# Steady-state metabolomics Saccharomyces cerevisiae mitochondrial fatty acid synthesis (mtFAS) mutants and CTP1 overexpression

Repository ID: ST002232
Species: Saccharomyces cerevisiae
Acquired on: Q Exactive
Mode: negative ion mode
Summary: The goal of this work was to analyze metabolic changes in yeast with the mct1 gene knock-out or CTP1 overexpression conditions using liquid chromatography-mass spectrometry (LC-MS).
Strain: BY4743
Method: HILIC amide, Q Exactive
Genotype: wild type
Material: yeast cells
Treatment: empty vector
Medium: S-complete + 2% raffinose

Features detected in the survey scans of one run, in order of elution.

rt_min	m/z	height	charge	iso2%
2.76	357.155	5.0e6	-	-
2.76	343.140	5.0e6	-	-
2.76	788.544	3.9e6	1	-
2.76	771.529	3.6e6	-	-
2.78	116.026	1.9e7	-	-
2.78	122.036	1.8e7	-	-
2.78	146.036	1.7e7	-	-
2.78	124.052	1.7e7	-	-
2.78	89.015	1.5e7	-	-
2.78	107.025	1.2e7	-	-
2.78	119.025	9.5e6	-	-
2.78	147.031	8.8e6	-	-
2.78	143.036	8.6e6	-	-
2.78	120.021	8.2e6	-	-
2.78	82.041	7.8e6	-	-
2.78	170.047	7.7e6	-	-
2.78	159.031	7.5e6	-	-
2.78	82.030	7.1e6	-	-
2.78	117.021	6.1e6	-	-
2.78	141.021	5.7e6	-	-
2.78	110.036	5.5e6	-	-
2.78	108.021	5.3e6	-	-
2.78	130.046	4.8e6	-	-
2.78	146.055	4.8e6	-	-
2.78	104.026	4.8e6	-	-
2.78	81.046	4.6e6	-	-
2.78	99.020	4.4e6	-	-
2.78	144.020	4.0e6	-	-
2.78	77.014	3.1e6	-	-
2.78	119.037	3.1e6	-	-
2.78	158.055	3.0e6	-	-
2.78	165.078	3.0e6	-	-
2.78	124.015	3.0e6	-	-
2.79	134.895	8.5e6	-	-
2.80	535.315	5.0e6	-	-
2.80	357.155	3.9e6	-	-
2.80	686.476	2.9e6	-	-
2.81	552.330	3.9e6	1	-
2.82	296.082	5.1e6	1	-
2.83	82.030	6.9e6	-	-
2.83	178.062	2.8e6	-	-
2.83	148.052	1.7e7	-	-
2.83	105.046	1.6e7	-	-
2.83	198.078	1.6e7	-	-
2.83	89.015	1.6e7	-	-
2.83	225.089	1.5e7	-	-
2.83	136.052	1.3e7	-	-
2.83	184.063	1.3e7	-	-
2.83	183.068	1.3e7	1	19
2.83	175.063	1.3e7	-	-
2.83	156.057	1.2e7	1	34
2.83	210.078	1.2e7	-	-
2.83	150.067	1.1e7	1	-
2.83	173.047	1.1e7	-	-
2.83	200.094	1.1e7	1	-
2.83	173.083	1.0e7	-	-
2.83	169.052	1.0e7	1	-
2.83	146.073	9.8e6	1	19
2.83	123.057	9.5e6	-	-
2.83	187.063	9.5e6	-	-
2.83	142.041	9.3e6	-	-
2.83	133.041	8.7e6	-	-
2.83	185.083	8.4e6	-	-
2.83	115.030	8.4e6	-	-
2.83	161.083	8.1e6	1	-
2.83	212.094	8.0e6	-	-
2.83	189.078	7.9e6	-	-
2.83	214.073	7.8e6	-	-
2.83	160.052	7.7e6	-	-
2.83	162.067	7.6e6	1	-
2.83	107.038	7.3e6	-	-
2.83	82.041	7.3e6	-	-
2.83	202.073	7.2e6	-	-
2.83	177.078	7.0e6	-	-
2.83	121.041	6.8e6	-	-
2.83	239.105	6.2e6	-	-
2.83	158.072	6.2e6	-	-
2.83	174.078	5.4e6	-	-
2.83	158.036	5.3e6	-	-
2.83	216.089	5.0e6	-	-
2.83	119.062	5.0e6	-	-
2.83	228.089	4.9e6	-	-
2.83	134.060	4.8e6	-	-
2.83	201.078	4.7e6	-	-
2.83	131.041	4.7e6	-	-
2.83	227.105	4.6e6	-	-
2.83	181.052	4.6e6	-	-
2.83	138.067	4.3e6	-	-
2.83	134.073	4.2e6	-	-
2.83	162.079	4.1e6	-	-
2.83	197.083	4.1e6	-	-
2.83	264.100	4.1e6	-	-
2.83	199.063	4.1e6	-	-
2.83	160.063	4.0e6	-	-
2.83	204.089	3.9e6	-	-
2.83	212.058	3.9e6	-	-
2.83	144.044	3.8e6	-	-
2.83	201.089	3.8e6	-	-
2.83	150.031	3.7e6	-	-
2.83	195.068	3.7e6	-	-
2.83	226.073	3.7e6	-	-
2.83	135.068	3.5e6	-	-
2.83	146.047	3.5e6	-	-
2.83	172.052	3.4e6	-	-
2.83	255.100	3.4e6	-	-
2.83	251.105	3.4e6	-	-
2.83	79.030	3.3e6	-	-
2.83	222.078	3.3e6	-	-
2.83	117.046	3.3e6	-	-
2.83	170.072	3.1e6	-	-
2.83	230.104	3.1e6	-	-
2.83	197.058	3.1e6	-	-
2.83	129.033	2.9e6	-	-
2.83	94.041	2.9e6	-	-
2.83	167.036	2.9e6	-	-
2.83	203.094	2.8e6	-	-
2.85	120.021	7.4e6	-	-
2.85	124.015	3.0e6	-	-
2.86	134.047	1.8e7	-	-
2.86	188.094	4.4e6	-	-
2.86	266.116	3.6e6	-	-
2.86	278.116	3.1e6	-	-
2.87	186.078	2.0e7	-	-
2.87	196.063	1.1e7	-	-
2.87	182.047	9.0e6	-	-
2.87	211.074	8.1e6	-	-
2.87	252.100	8.0e6	-	-
2.87	82.030	6.9e6	-	-
2.87	107.038	6.7e6	-	-
2.87	108.057	5.0e6	-	-
2.87	205.073	4.9e6	-	-
2.87	187.074	4.4e6	-	-
2.87	199.074	4.4e6	-	-
2.87	190.073	4.1e6	-	-
2.87	224.094	3.8e6	-	-
2.87	106.046	3.6e6	-	-
2.87	243.100	3.6e6	-	-
2.87	148.063	3.6e6	-	-
2.87	229.084	3.4e6	-	-
2.87	241.084	3.3e6	-	-
2.87	191.094	3.0e6	-	-
2.87	249.089	3.0e6	-	-
2.87	250.084	3.0e6	-	-
2.87	238.085	4.3e6	-	-
2.87	144.020	3.8e6	-	-
2.89	134.047	1.6e7	-	-
2.90	116.026	1.8e7	-	-
2.90	122.036	1.6e7	1	-
2.90	155.036	1.3e7	1	-
2.90	237.089	1.0e7	-	-
2.90	93.010	9.7e6	-	-
2.90	143.036	9.7e6	1	-
2.90	158.047	9.3e6	-	-
2.90	149.047	9.0e6	-	-
2.90	119.025	8.9e6	-	-
2.90	161.047	8.6e6	-	-
2.90	147.031	7.8e6	-	-
2.90	95.025	7.6e6	-	-
2.90	82.030	7.0e6	-	-
2.90	170.047	6.8e6	-	-
2.90	82.041	6.8e6	-	-
2.90	223.074	6.6e6	-	-
2.90	117.021	6.3e6	-	-
2.90	188.058	5.4e6	-	-
2.90	141.021	5.2e6	-	-
2.90	200.058	5.2e6	-	-
2.90	104.026	4.4e6	-	-
2.90	81.046	3.9e6	-	-
2.90	135.031	3.8e6	-	-
2.90	185.047	3.7e6	-	-
2.90	92.026	1.7e7	1	-
2.90	146.036	1.7e7	1	-
2.90	159.031	8.3e6	-	-
2.90	108.021	4.7e6	-	-
2.90	130.046	4.3e6	-	-
2.90	164.047	4.2e6	-	-
2.90	150.031	3.5e6	-	-
2.90	99.020	3.5e6	-	-
2.90	123.020	3.2e6	-	-
2.90	186.042	3.0e6	-	-
2.90	102.010	2.9e6	-	-
2.92	134.047	1.9e7	-	-
2.92	297.134	1.2e7	1	-
2.92	535.315	3.3e6	1	-
2.92	82.030	5.3e6	-	-
2.94	552.331	3.5e6	1	-
2.95	82.030	6.0e6	-	-
2.95	106.037	4.2e6	-	-
2.96	82.030	7.0e6	-	-
2.96	108.021	4.8e6	-	-
2.96	81.046	4.3e6	-	-
2.97	106.045	3.8e6	-	-
2.97	144.020	2.9e6	-	-
2.97	134.047	1.8e7	-	-
2.98	172.063	1.8e7	1	-
2.98	146.036	1.5e7	-	-
2.98	225.089	1.1e7	-	-
2.98	155.036	1.0e7	1	-
2.98	169.052	8.2e6	-	-
2.98	237.089	7.6e6	-	-
2.98	120.021	7.3e6	-	-
2.98	159.031	6.7e6	-	-
2.98	182.047	6.5e6	1	-
2.98	143.036	6.5e6	-	-
2.98	211.074	6.2e6	-	-
2.98	147.031	6.2e6	-	-
2.98	252.100	5.5e6	1	-
2.98	170.047	5.5e6	-	-
2.98	108.057	4.9e6	-	-
2.98	117.021	4.8e6	-	-
2.98	146.055	4.5e6	-	-
2.98	223.074	4.4e6	1	-
2.98	104.026	4.3e6	-	-
2.98	141.021	4.0e6	-	-
2.98	181.052	3.9e6	-	-
2.98	238.084	3.2e6	-	-
2.98	266.116	2.9e6	-	-
2.99	158.047	7.6e6	-	-
2.99	144.044	3.3e6	-	-
3.02	146.036	1.7e7	1	-
3.02	155.037	1.2e7	-	-
3.02	120.021	9.2e6	-	-
3.02	147.031	9.1e6	-	-
3.02	159.031	9.1e6	-	-
3.02	117.021	6.5e6	-	-
3.02	170.047	6.5e6	-	-
3.02	108.021	6.4e6	-	-
3.02	141.021	5.1e6	-	-
3.02	121.028	4.5e6	-	-
3.02	144.044	4.2e6	-	-
3.02	132.020	3.8e6	-	-
3.02	146.047	3.7e6	-	-
3.02	124.015	3.4e6	-	-
3.02	144.020	3.3e6	-	-
3.02	186.042	2.9e6	-	-
3.02	145.016	2.8e6	-	-
3.03	118.005	3.0e6	-	-
3.03	134.895	9.6e6	-	-
3.03	136.892	2.8e6	-	-
3.03	82.030	6.2e6	-	-
3.06	96.057	9.0e6	-	-
3.06	82.030	8.1e6	-	-
3.06	107.038	4.7e6	-	-
3.06	117.021	4.1e6	-	-
3.07	90.010	1.4e7	-	-
3.07	82.041	7.1e6	-	-
3.07	81.046	4.5e6	-	-
3.07	121.028	2.8e6	-	-
3.08	82.041	6.4e6	-	-
3.08	227.105	6.1e6	-	-
3.08	251.105	4.8e6	-	-
3.08	266.116	4.1e6	-	-
3.08	215.105	2.8e6	-	-
3.08	106.037	4.6e6	-	-
3.09	134.895	1.3e7	-	-
3.11	82.030	7.0e6	-	-
3.11	82.041	5.6e6	-	-
3.11	106.037	3.2e6	-	-
3.13	134.895	5.9e6	-	-
3.13	146.036	1.6e7	-	-
3.13	198.079	1.4e7	-	-
3.13	213.089	1.2e7	1	-
3.13	155.037	1.2e7	-	-
3.13	225.089	1.1e7	1	-
3.13	184.063	9.3e6	1	-
3.13	210.078	8.6e6	-	-
3.13	196.063	8.5e6	-	-
3.13	237.089	8.1e6	-	-
3.13	169.052	7.8e6	-	-
3.13	161.047	7.8e6	-	-
3.13	182.047	7.5e6	-	-
3.13	147.031	7.5e6	-	-
3.13	143.036	7.2e6	-	-
3.13	159.031	7.0e6	-	-
3.13	211.074	7.0e6	-	-
3.13	158.047	6.9e6	-	-
3.13	82.030	6.6e6	-	-
3.13	170.047	6.1e6	-	-
3.13	214.073	5.7e6	-	-
3.13	252.100	5.4e6	1	-
3.13	200.058	5.0e6	-	-
3.13	223.074	4.9e6	-	-
3.13	108.021	4.8e6	-	-
3.13	188.058	4.8e6	-	-
3.13	174.078	4.8e6	-	-
3.13	141.021	4.5e6	-	-
3.13	238.084	3.7e6	-	-
3.13	181.052	3.7e6	-	-
3.13	134.060	3.3e6	-	-
3.13	187.074	3.2e6	-	-
3.13	144.020	3.1e6	-	-
3.13	160.063	3.1e6	-	-
3.13	241.084	3.1e6	-	-
3.13	264.100	3.0e6	-	-
3.13	148.063	3.0e6	-	-
3.13	197.058	2.8e6	-	-
3.14	200.094	7.8e6	1	-
3.14	144.044	3.0e6	-	-
3.15	552.331	3.2e6	-	-
3.16	134.895	1.3e7	-	-
3.16	87.009	5.7e6	-	-
3.16	118.005	3.1e6	-	-
3.17	251.105	3.8e6	-	-
3.17	119.025	8.7e6	-	-
3.17	120.021	7.2e6	-	-
3.17	212.058	3.1e6	-	-
3.17	158.056	2.8e6	-	-
3.17	116.026	1.7e7	-	-
3.17	89.015	1.1e7	-	-
3.17	142.041	8.4e6	-	-
3.17	187.063	8.2e6	-	-
3.17	106.045	6.3e6	-	-
3.17	115.030	6.3e6	-	-
3.17	158.036	5.1e6	-	-
3.17	117.021	4.8e6	-	-
3.17	121.028	3.7e6	-	-
3.17	144.044	3.3e6	-	-
3.17	146.047	2.9e6	-	-
3.19	122.036	1.5e7	1	-
3.19	82.041	6.4e6	-	-
3.19	146.056	3.9e6	-	-
3.19	185.047	3.9e6	-	-
3.19	132.021	3.7e6	-	-
3.19	229.084	3.5e6	-	-
3.19	119.045	2.8e6	-	-
3.19	228.089	4.2e6	-	-
3.19	255.100	3.4e6	-	-
3.19	243.100	3.2e6	-	-
3.20	216.089	6.2e6	-	-
3.20	208.063	3.2e6	-	-
3.20	160.071	2.9e6	-	-
3.20	134.895	9.4e6	-	-
3.21	170.072	3.1e6	-	-
3.21	150.067	1.2e7	1	-
3.21	82.041	7.0e6	-	-
3.21	110.036	6.5e6	-	-
3.21	81.046	5.1e6	-	-
3.21	106.037	3.8e6	-	-
3.21	132.061	3.7e6	-	-
3.21	97.041	3.4e6	-	-
3.21	91.033	3.0e6	-	-
3.21	125.036	2.9e6	-	-
3.23	342.087	3.9e6	-	-
3.23	339.088	8.3e6	-	-
3.23	356.103	5.8e6	-	-
3.23	506.325	3.4e6	-	-
3.24	133.052	1.6e7	-	-
3.24	134.895	9.2e6	-	-
3.24	94.981	3.3e6	-	-
3.25	450.262	4.7e6	-	-
3.27	82.030	6.1e6	-	-
3.27	82.041	5.6e6	-	-
3.27	133.052	1.7e7	1	-
3.27	134.895	9.0e6	-	-
3.27	162.067	8.6e6	-	-
3.27	160.052	8.3e6	1	-
3.27	177.078	7.6e6	-	-
3.27	189.078	7.4e6	-	-
3.27	201.078	5.5e6	-	-
3.27	239.105	5.0e6	-	-
3.27	205.073	5.0e6	-	-
3.27	174.067	4.7e6	-	-
3.27	134.073	4.4e6	-	-
3.27	141.021	4.2e6	-	-
3.27	224.094	4.1e6	-	-
3.27	197.083	3.6e6	-	-
3.27	226.073	3.4e6	-	-
3.27	172.052	3.4e6	-	-
3.27	133.060	3.2e6	-	-
3.27	191.058	3.1e6	-	-
3.28	203.094	3.7e6	-	-
3.28	121.060	3.1e6	-	-
3.28	356.103	5.0e6	-	-
3.28	342.087	3.5e6	-	-
3.28	297.086	3.3e6	-	-
3.29	90.010	1.4e7	-	-
3.29	111.020	6.5e6	-	-
3.29	82.041	5.4e6	-	-
3.31	133.052	1.4e7	-	-
3.31	111.020	7.6e6	1	-
3.31	182.047	4.8e6	-	-
3.31	81.046	4.0e6	-	-
3.31	170.047	3.8e6	-	-
3.31	130.046	3.1e6	-	-
3.32	136.892	3.5e6	-	-
3.34	111.020	7.6e6	-	-
3.34	82.041	4.4e6	-	-
3.35	134.895	1.4e7	-	-
3.35	136.892	4.2e6	-	-
3.35	257.078	3.1e6	-	-
3.36	82.041	5.9e6	-	-
3.37	111.020	7.8e6	-	-
3.38	196.063	6.8e6	1	-
3.38	169.052	6.7e6	-	-
3.38	237.089	6.3e6	-	-
3.38	147.031	5.1e6	-	-
3.38	135.057	3.8e6	-	-
3.38	199.063	3.5e6	-	-
3.38	181.052	3.1e6	-	-
3.38	90.010	1.7e7	1	-
